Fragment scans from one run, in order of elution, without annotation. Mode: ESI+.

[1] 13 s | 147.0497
strong (>30%): 84.0809
medium (5-30%): 68.9820 86.9927 96.9869 70.9808 85.0844

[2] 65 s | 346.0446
strong (>30%): 153.0183
medium (5-30%): 194.9970 139.0385 127.0385 263.0070 208.9744 244.9996 190.9643 226.9883 125.0240 213.0050 154.0203 176.9826 171.0334 143.0350 151.0048 187.0285 231.0185 67.0561
weak (<5%): 111.0453

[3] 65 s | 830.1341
strong (>30%): 644.0107 209.1135
medium (5-30%): 645.0067 153.0171 210.1149 349.0488 425.0259

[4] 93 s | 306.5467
strong (>30%): 153.0180
medium (5-30%): 244.9954 208.9769 226.9875 143.0025 263.0067 124.9939 154.0193 243.1698 215.1448 125.0227

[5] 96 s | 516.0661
strong (>30%): 153.0183
medium (5-30%): 154.0226 309.0584 367.0606
weak (<5%): 327.0762 125.0237 179.0318 226.9834 263.0021 127.0398

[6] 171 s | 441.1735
strong (>30%): 441.1723
medium (5-30%): 153.0179 204.0793 113.0231 373.1822 165.0911 243.0783
weak (<5%): 127.0400 391.0121

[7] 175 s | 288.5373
strong (>30%): 153.0190 215.0708 149.0233
medium (5-30%): 226.9849 243.0644 271.0587 208.9762 180.9814 197.0616 190.9654 263.0094 143.0322 216.0754 125.0244 201.0073 244.9946 154.0228 198.9902 169.0148 97.0267 121.0269 244.0733

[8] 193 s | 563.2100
strong (>30%): 563.2102
medium (5-30%): 561.1967 366.1379 153.0172 232.0723 367.1309
weak (<5%): 387.1289 301.1076 307.0541 226.9924

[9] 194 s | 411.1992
strong (>30%): 411.1986
medium (5-30%): 409.1792 153.0170 201.0049 177.0061 307.1200
weak (<5%): 121.1023 193.0815 265.1109 84.0466 355.1772 308.1245

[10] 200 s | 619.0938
strong (>30%): 540.0066 153.0185 558.0177 477.9893
medium (5-30%): 393.9716 455.9894 475.9950 303.0506 413.9757 415.9723 331.9539 541.0089 351.9584 289.9427 154.0221 457.9810 269.9366 353.9554 290.9269 329.9577 333.9505 125.9921

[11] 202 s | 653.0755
strong (>30%): 653.0712 153.0178 174.9995 483.0544 331.0436
medium (5-30%): 484.0538 181.0851 333.0447 155.0206 461.0680 332.0393
weak (<5%): 455.0629 541.1655 371.1386 193.0094 269.1006 190.9651 445.1168 137.0232 158.9923 171.0271

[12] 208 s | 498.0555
strong (>30%): 303.0497 395.0291 325.0314
medium (5-30%): 377.0179 359.0100 340.9976 304.0526 153.0192 396.0373 324.0227
weak (<5%): 343.0433 199.0190 342.0022 326.0338 349.1115 419.0225 315.0690 171.0300 378.0166 304.0986 455.0330 167.0721

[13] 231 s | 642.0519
strong (>30%): 153.0178
medium (5-30%): 342.9830 602.0204 487.0172 360.9888 488.0237 328.9879 469.0028 154.0220 639.0189
weak (<5%): 505.0396 158.9974 163.0776 361.9897

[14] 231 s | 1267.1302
strong (>30%): 153.0180 1097.1056 305.0308 623.0667 945.1013 793.0880 1098.1031
medium (5-30%): 471.0526 946.1000 1267.1302 775.0817 327.0099 1099.1084 624.0737 154.0210 453.0463 301.0311 1075.1282 306.0287 1114.0548 472.0582 947.1127

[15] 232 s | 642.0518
strong (>30%): 153.0174
medium (5-30%): 163.0381 360.9881 639.0320 342.9786 469.0071 639.2272 361.9859 154.0190 281.0498 143.0326 487.0233

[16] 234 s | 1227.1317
strong (>30%): 153.0182 305.0290
medium (5-30%): 457.0434 154.0216 306.0315 1227.1438
weak (<5%): 261.0405 431.0630 1075.1296 233.0448 583.0700 279.0507 609.0514 601.0856 307.0346 458.0514 413.0498 143.0315

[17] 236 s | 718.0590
strong (>30%): 153.0181
medium (5-30%): 191.0689 487.0163 360.9895 154.0209 209.0785 151.0388 219.1033 177.0558 163.0747 208.9773 342.9722 226.9847 328.9876 149.0581 192.0754 639.0293 469.0125 357.1381 657.0381
weak (<5%): 387.1523 355.1164

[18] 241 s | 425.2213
strong (>30%): 255.0906 273.1013 237.0814 84.9603
medium (5-30%): 256.0936 291.1096 274.1057 135.1167 238.0845
weak (<5%): 257.0986 102.9713 227.0960 119.0860 107.0851 219.0681 136.1183 225.0746 245.1030 271.0913 228.0887 93.0712 259.0848

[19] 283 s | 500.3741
strong (>30%): 500.3730 212.1284
medium (5-30%): 213.1327 261.1801
weak (<5%): 484.3338 262.1831 138.0907

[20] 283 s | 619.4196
strong (>30%): 540.0056 477.9897 558.0162
medium (5-30%): 475.9946 393.9714 455.9891 415.9742 413.9777 331.9530 541.0103 289.9429 351.9594 457.9840 333.9504 125.9921
weak (<5%): 373.9652 391.9772 269.9374 478.9840 290.9261 353.9557 291.9416

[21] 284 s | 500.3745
strong (>30%): 500.3740 212.1285
medium (5-30%): 261.1801 213.1324 210.1154
weak (<5%): 498.3590 262.1846 211.1182 214.1319 138.0903 281.1477 173.1355

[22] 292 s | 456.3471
strong (>30%): 456.3470 168.1022
medium (5-30%): 150.0923 169.1060 122.0974
weak (<5%): 94.0658 142.0894 454.3293

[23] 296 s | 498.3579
strong (>30%): 498.3582 212.1282
medium (5-30%): 213.1315
weak (<5%): 261.1833 138.0925

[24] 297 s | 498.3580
strong (>30%): 498.3580 212.1281
medium (5-30%): 213.1320
weak (<5%): 261.1831 496.3412 210.1129 138.0909 214.1333 186.1121 482.3252

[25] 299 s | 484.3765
strong (>30%): 466.3338 198.1497 410.3054 468.3446 467.3357 482.3233 392.2936 470.3619 411.3076
medium (5-30%): 199.1517 469.3441 408.2957 187.1436 393.2823 366.9654

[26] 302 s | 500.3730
strong (>30%): 500.3736 212.1285
medium (5-30%): 213.1319 498.3586 263.1968
weak (<5%): 440.3528 482.3282 408.2944 497.3396 214.1333 138.0907 483.3292 210.1135 484.3448 409.2760 102.0560 441.3551 367.2662

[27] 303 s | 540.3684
strong (>30%): 254.1390 540.3670
medium (5-30%): 538.3531 252.1244 255.1360 423.0710 403.0465 377.0705 419.0838 271.0591 299.1191 153.0191 391.1213 297.0404 272.0616 325.1656
weak (<5%): 522.2842 343.1779 401.0644 177.0541 404.0500 121.1012

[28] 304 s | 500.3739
strong (>30%): 500.3726 212.1284
medium (5-30%): 498.3574 210.1130 213.1328 482.3263 484.3377 440.3527 263.1991
weak (<5%): 408.2900 409.2716 483.3322 261.1842 441.3571 419.2990 102.0541 465.3192 486.3533 367.2593 464.3158 497.3494 138.0891

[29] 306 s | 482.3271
strong (>30%): 482.3268
medium (5-30%): 408.2917 464.3162 466.3333 468.3468 465.3205 409.2941
weak (<5%): 467.3360 390.2784 392.2936 410.2984 469.3550 391.2791 170.1172 220.1381 448.3187 480.3141 295.2114 166.0880 196.1316 198.1498 133.1016

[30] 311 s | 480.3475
strong (>30%): 480.3479
medium (5-30%): 466.3294 394.3108 392.2957
weak (<5%): 464.3153 410.3062 477.3456 467.3370 478.3457 408.2892 465.3140 395.3157 393.2976 86.0592 277.2282 221.1924 448.3173 212.1419 203.1831 421.2218 192.1002 269.1899

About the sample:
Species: Acinonyx jubatus
Instrument: maXis
Study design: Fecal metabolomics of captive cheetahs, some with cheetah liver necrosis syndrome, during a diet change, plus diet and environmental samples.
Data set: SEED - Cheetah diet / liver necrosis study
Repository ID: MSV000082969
